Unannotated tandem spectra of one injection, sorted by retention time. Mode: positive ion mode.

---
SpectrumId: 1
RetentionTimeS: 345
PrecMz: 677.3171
productMz: [105.035, 163.078, 177.088, 301.121, 337.105, 338.110, 365.133, 366.139, 674.378, 677.314]
relInt: [4.68, 5.87, 8.16, 5.17, 11.24, 5.08, 26.56, 7.17, 7.86, 100.00]

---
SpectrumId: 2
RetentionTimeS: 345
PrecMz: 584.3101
productMz: [105.033, 111.043, 177.089, 245.137, 273.166, 373.186, 549.263, 581.290, 582.291, 584.312]
relInt: [12.81, 7.28, 26.69, 8.90, 8.63, 9.30, 7.54, 7.28, 7.54, 100.00]

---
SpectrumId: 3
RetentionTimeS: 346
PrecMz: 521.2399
productMz: [105.032, 177.090, 178.093, 179.069, 199.096, 201.108, 309.131, 327.143, 377.195, 399.201]
relInt: [37.13, 100.00, 11.87, 7.45, 57.32, 16.80, 9.45, 14.18, 11.97, 16.39]

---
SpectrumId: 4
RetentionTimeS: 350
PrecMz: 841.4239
productMz: [111.043, 129.054, 201.111, 369.150, 441.206, 495.256, 569.255, 623.303, 641.314, 841.420]
relInt: [2.96, 3.31, 6.28, 2.42, 3.20, 2.87, 4.13, 2.79, 3.88, 100.00]

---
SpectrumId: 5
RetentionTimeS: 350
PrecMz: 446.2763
productMz: [135.079, 191.180, 201.112, 215.128, 217.083, 242.199, 429.245, 430.245, 443.201, 444.203]
relInt: [5.68, 5.88, 8.72, 7.30, 8.32, 6.49, 100.00, 20.90, 6.09, 8.32]

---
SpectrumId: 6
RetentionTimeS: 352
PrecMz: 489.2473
productMz: [105.033, 153.027, 177.089, 273.167, 295.181, 316.167, 401.222, 487.202, 487.333, 489.244]
relInt: [7.18, 4.90, 5.38, 5.38, 7.50, 5.06, 6.36, 5.38, 5.71, 100.00]

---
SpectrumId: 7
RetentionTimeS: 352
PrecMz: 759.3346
productMz: [111.043, 255.159, 417.141, 418.147, 423.196, 677.349, 695.357, 696.370, 757.394, 759.332]
relInt: [7.07, 5.65, 19.73, 9.00, 7.57, 6.39, 7.32, 6.14, 7.88, 100.00]

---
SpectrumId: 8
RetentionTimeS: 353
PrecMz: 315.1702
productMz: [105.032, 149.058, 150.061, 175.012, 279.235, 295.080, 299.221, 313.160, 313.232, 315.169]
relInt: [9.03, 24.19, 4.03, 12.81, 2.18, 2.43, 3.14, 3.71, 7.43, 100.00]

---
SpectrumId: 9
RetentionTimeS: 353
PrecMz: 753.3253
productMz: [105.029, 111.045, 205.084, 273.169, 335.192, 366.133, 417.185, 418.193, 601.310, 753.322]
relInt: [11.06, 13.70, 10.10, 22.12, 10.34, 9.61, 19.47, 12.26, 17.07, 100.00]

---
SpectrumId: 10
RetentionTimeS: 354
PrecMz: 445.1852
productMz: [111.046, 169.027, 201.106, 226.074, 253.009, 286.095, 300.149, 443.083, 443.355, 445.180]
relInt: [2.99, 2.99, 3.58, 3.34, 3.94, 3.11, 4.42, 8.96, 4.18, 100.00]

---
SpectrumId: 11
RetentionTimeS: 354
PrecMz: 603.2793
productMz: [105.032, 153.030, 177.092, 261.107, 293.187, 315.164, 365.134, 366.146, 377.194, 603.275]
relInt: [7.15, 6.75, 3.63, 10.13, 5.91, 5.11, 13.35, 6.06, 8.79, 100.00]

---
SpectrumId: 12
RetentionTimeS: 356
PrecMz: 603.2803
productMz: [98.983, 147.101, 153.030, 177.090, 293.187, 294.190, 315.167, 363.180, 587.301, 603.276]
relInt: [4.67, 3.52, 19.03, 3.61, 32.13, 4.29, 29.91, 4.73, 4.99, 100.00]

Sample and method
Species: Homo sapiens
Acquired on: maXis
Preparation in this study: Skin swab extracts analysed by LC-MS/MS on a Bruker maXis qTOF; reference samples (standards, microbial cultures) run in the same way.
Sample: material: skin swab
Data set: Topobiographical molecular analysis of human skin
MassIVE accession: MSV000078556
